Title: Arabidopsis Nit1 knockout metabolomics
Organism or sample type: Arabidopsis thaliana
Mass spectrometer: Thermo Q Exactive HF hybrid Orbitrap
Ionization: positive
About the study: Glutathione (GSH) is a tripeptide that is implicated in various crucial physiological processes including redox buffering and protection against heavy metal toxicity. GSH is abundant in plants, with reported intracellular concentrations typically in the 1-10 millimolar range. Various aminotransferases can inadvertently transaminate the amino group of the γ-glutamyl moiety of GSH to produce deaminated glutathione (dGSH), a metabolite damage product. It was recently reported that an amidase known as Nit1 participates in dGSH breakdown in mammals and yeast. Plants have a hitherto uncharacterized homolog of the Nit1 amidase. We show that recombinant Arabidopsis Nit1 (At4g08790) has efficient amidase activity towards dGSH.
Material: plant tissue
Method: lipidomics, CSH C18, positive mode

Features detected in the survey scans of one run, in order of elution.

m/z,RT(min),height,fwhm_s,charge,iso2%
830.6888,7.84,2.5e6,5,1,20
395.3679,7.84,7.1e5,6,1,15
694.6727,7.85,5.3e5,4,1,-
710.6671,7.86,4.6e6,6,1,-
782.6462,7.86,4.4e6,4,1,-
690.6389,7.86,2.9e6,3,1,8
1002.7754,7.86,2.1e6,3,1,25
575.5047,7.86,1.8e6,3,1,-
747.6087,7.86,1.2e6,5,1,-
813.6229,7.86,1.1e6,3,1,18
425.2903,7.86,9.2e5,3,-,-
787.6013,7.86,8.8e5,3,1,-
765.6189,7.86,8.2e5,4,1,-
808.5502,7.86,7.8e5,5,1,-
1032.8421,7.86,7.2e5,6,-,-
1007.7298,7.86,7.0e5,3,1,-
632.5987,7.86,6.1e5,3,1,-
770.7253,7.86,5.3e5,4,1,-
706.6718,7.86,5.2e5,3,-,-
407.2798,7.86,5.0e5,3,-,-
884.7363,7.86,5.0e5,2,1,20
680.6568,7.87,1.9e6,4,-,-
854.6656,7.87,1.7e6,3,1,-
586.5930,7.87,7.4e5,4,1,-
736.6842,7.87,5.3e5,4,1,-
597.4891,7.89,1.9e6,3,1,-
595.4733,7.89,1.8e6,3,1,-
681.6598,7.89,9.6e5,3,1,-
813.5727,7.89,5.4e5,3,-,-
214.1057,7.90,5.8e5,3,-,-
226.5611,7.92,4.6e6,4,1,-
957.2727,7.92,4.0e6,4,1,70
226.8111,7.92,3.9e6,4,-,-
933.2728,7.92,3.6e6,4,1,70
227.0606,7.92,3.5e6,4,2,-
784.6616,7.92,3.0e6,2,1,18
226.5683,7.92,2.9e6,4,-,-
226.8184,7.92,2.6e6,4,2,-
732.6480,7.92,2.6e6,2,1,7
227.0679,7.92,2.3e6,4,2,-
227.3105,7.92,2.0e6,4,2,-
749.6240,7.92,1.8e6,2,1,-
891.2390,7.92,1.6e6,4,1,68
789.6181,7.92,1.2e6,4,1,-
977.3401,7.92,1.1e6,3,1,55
896.6741,7.92,1.1e6,3,1,-
494.5308,7.92,6.4e5,3,-,-
712.6735,7.92,6.4e5,6,-,-
393.2917,7.92,6.2e5,8,-,-
285.0101,7.92,6.0e5,3,-,-
906.7492,7.92,5.2e5,3,-,-
907.3452,7.93,3.1e6,3,-,-
908.3434,7.93,3.0e6,2,-,-
907.3976,7.93,1.1e6,4,-,-
247.1669,7.93,6.3e5,30,-,-
976.3368,7.93,1.0e6,3,-,-
226.9517,7.96,5.1e5,7,-,-
425.8019,7.96,5.4e5,5,-,-
236.0740,7.97,1.0e6,51,-,-
214.1022,7.97,1.3e6,22,-,-
317.1154,7.98,4.9e5,5,-,-
413.2669,7.99,2.5e6,7,1,-
842.6653,7.99,1.6e6,3,1,11
209.0812,7.99,1.1e6,4,-,-
191.0707,7.99,8.5e5,4,-,-
864.6467,7.99,5.3e5,3,1,-
1035.7481,7.99,5.1e5,4,1,-
879.0229,8.00,1.2e6,4,2,-
636.5728,8.00,9.5e5,3,1,7
878.5208,8.00,6.3e5,4,-,-
214.1057,8.01,5.2e5,7,-,-
922.7337,8.01,2.8e6,4,1,16
900.7517,8.01,2.2e6,6,1,19
623.6825,8.02,1.1e6,4,1,-
558.5597,8.02,8.3e5,3,1,-
867.6495,8.04,5.3e5,3,1,-
862.6936,8.06,2.1e6,3,1,15
784.6618,8.06,7.1e5,4,1,15
705.5185,8.06,6.9e5,7,1,-
702.6406,8.06,5.2e5,4,1,-
808.5494,8.07,5.3e5,3,1,-
625.5777,8.08,5.0e6,3,1,10
670.6364,8.08,4.3e6,4,1,11
819.6274,8.08,3.5e6,4,1,14
383.3679,8.08,2.5e6,3,1,-
663.5338,8.08,2.3e6,4,1,14
823.6435,8.08,1.3e6,6,1,22
160.6480,8.08,1.2e6,3,-,-
715.5472,8.08,1.0e6,4,1,-
883.0369,8.08,9.9e5,4,2,-
669.6155,8.08,9.1e5,4,-,-
160.6523,8.08,7.5e5,3,-,-
151.8888,8.08,7.4e5,3,-,-
197.0811,8.08,6.1e5,3,-,-
401.2904,8.08,5.2e5,3,-,-
160.8989,8.08,5.1e5,3,-,-
161.8868,8.08,4.9e5,3,-,-
830.6899,8.09,1.1e6,3,1,12
760.6614,8.09,1.0e6,5,1,21
844.7046,8.10,6.0e5,5,1,-
214.0804,8.10,1.4e6,21,-,-
214.1022,8.10,1.2e6,11,-,-
835.6435,8.13,5.6e5,3,1,-
765.6179,8.13,4.9e5,5,1,-
749.6245,8.13,1.1e6,4,1,20
849.6595,8.13,5.9e5,4,1,-
830.6610,8.15,5.4e5,3,1,-
216.9231,8.15,5.4e5,6,-,-
708.6305,8.15,5.1e5,4,1,-
413.2670,8.16,2.0e6,6,1,-
226.9517,8.16,5.9e5,7,-,-
721.6269,8.20,6.5e5,3,-,-
966.2650,8.21,1.1e6,4,1,84
710.6459,8.21,5.7e5,3,1,-
846.2947,8.23,1.4e6,4,-,-
848.2931,8.23,9.5e5,4,-,-
784.5502,8.23,9.5e5,5,1,17
690.6474,8.23,5.6e5,3,-,-
724.6842,8.23,5.5e5,4,1,-
688.6407,8.25,3.3e6,4,1,-
599.5036,8.25,1.2e6,4,1,-
595.4720,8.25,1.0e6,3,1,-
847.2952,8.25,9.8e5,4,-,-
849.2925,8.25,5.2e5,4,1,-
131.1630,8.26,1.6e6,2,1,-
214.1017,8.26,1.1e6,3,-,-
646.6144,8.26,5.4e5,4,1,-
233.1126,8.27,5.7e5,23,-,-
132.1385,8.27,5.6e5,50,-,-
214.1022,8.28,1.0e6,2,-,-
214.1057,8.28,6.4e5,11,-,-
401.2903,8.29,3.8e6,3,1,-
878.6625,8.29,9.7e5,3,1,-
615.5357,8.29,7.1e5,2,-,-
208.1722,8.29,6.8e5,3,-,-
883.0370,8.29,5.5e5,3,2,-
425.3783,8.30,4.1e6,2,1,-
407.3677,8.30,3.1e6,4,1,-
695.6138,8.30,3.0e6,3,1,-
859.7239,8.30,2.9e6,6,1,-
663.6086,8.30,2.1e6,2,1,-
812.5812,8.30,1.9e6,2,1,-
268.2190,8.30,1.7e6,4,-,-
134.3585,8.30,1.6e6,3,-,-
413.3207,8.30,1.4e6,5,1,-
595.4900,8.30,1.2e6,3,1,-
768.7239,8.30,1.1e6,2,1,-
134.3618,8.30,1.1e6,3,-,-
699.5964,8.30,1.0e6,3,-,-
445.3828,8.30,9.2e5,3,-,-
134.1069,8.30,8.8e5,3,-,-
444.3759,8.30,7.5e5,4,-,-
229.1954,8.30,7.2e5,3,-,-
767.6550,8.30,7.0e5,5,-,-
479.3935,8.30,7.0e5,5,-,-
532.4408,8.30,6.5e5,3,-,-
134.1101,8.30,6.2e5,3,-,-
492.4057,8.30,5.0e5,10,-,-
463.3592,8.30,4.9e5,2,-,-
882.7343,8.31,9.9e5,3,1,-
189.1640,8.32,2.9e6,4,1,-
749.6229,8.32,1.9e6,5,-,-
353.3206,8.32,1.5e6,4,-,-
744.7044,8.32,1.4e6,5,-,-
475.4306,8.32,1.1e6,6,1,-
382.3555,8.32,9.6e5,4,-,-
133.1013,8.32,8.5e5,4,-,-
268.7207,8.32,7.8e5,4,-,-
335.2738,8.32,6.4e5,2,-,-
232.2144,8.32,5.8e5,3,-,-
450.4182,8.32,5.7e5,5,-,-
123.1170,8.32,5.4e5,5,-,-
858.7220,8.32,5.1e6,5,-,-
177.1640,8.32,3.5e6,5,-,-
203.1797,8.32,3.4e6,5,1,-
259.2424,8.32,2.6e6,5,-,-
205.1954,8.32,2.5e6,4,1,-
191.1796,8.32,2.3e6,4,-,-
599.5557,8.32,2.2e6,4,-,-
395.3679,8.32,2.2e6,4,1,-
391.3364,8.32,2.2e6,4,1,-
236.1680,8.32,2.2e6,63,-,-
273.2580,8.32,2.0e6,5,1,-
257.2266,8.32,1.8e6,4,1,-
231.2110,8.32,1.7e6,5,-,-
325.2894,8.32,1.7e6,5,1,-
285.2580,8.32,1.6e6,5,1,-
457.3835,8.32,1.4e6,4,-,-
313.2894,8.32,1.3e6,5,-,-
219.2110,8.32,1.1e6,3,-,-
137.1327,8.32,1.0e6,4,-,-
161.1327,8.32,9.9e5,5,-,-
304.2105,8.32,9.8e5,3,-,-
546.5125,8.32,9.7e5,4,-,-
423.3992,8.32,9.5e5,2,1,-
339.3052,8.32,9.4e5,4,-,-
393.3524,8.32,9.4e5,4,1,-
299.2737,8.32,8.7e5,5,-,-
461.4149,8.32,8.4e5,6,-,-
491.4617,8.32,7.5e5,5,1,-
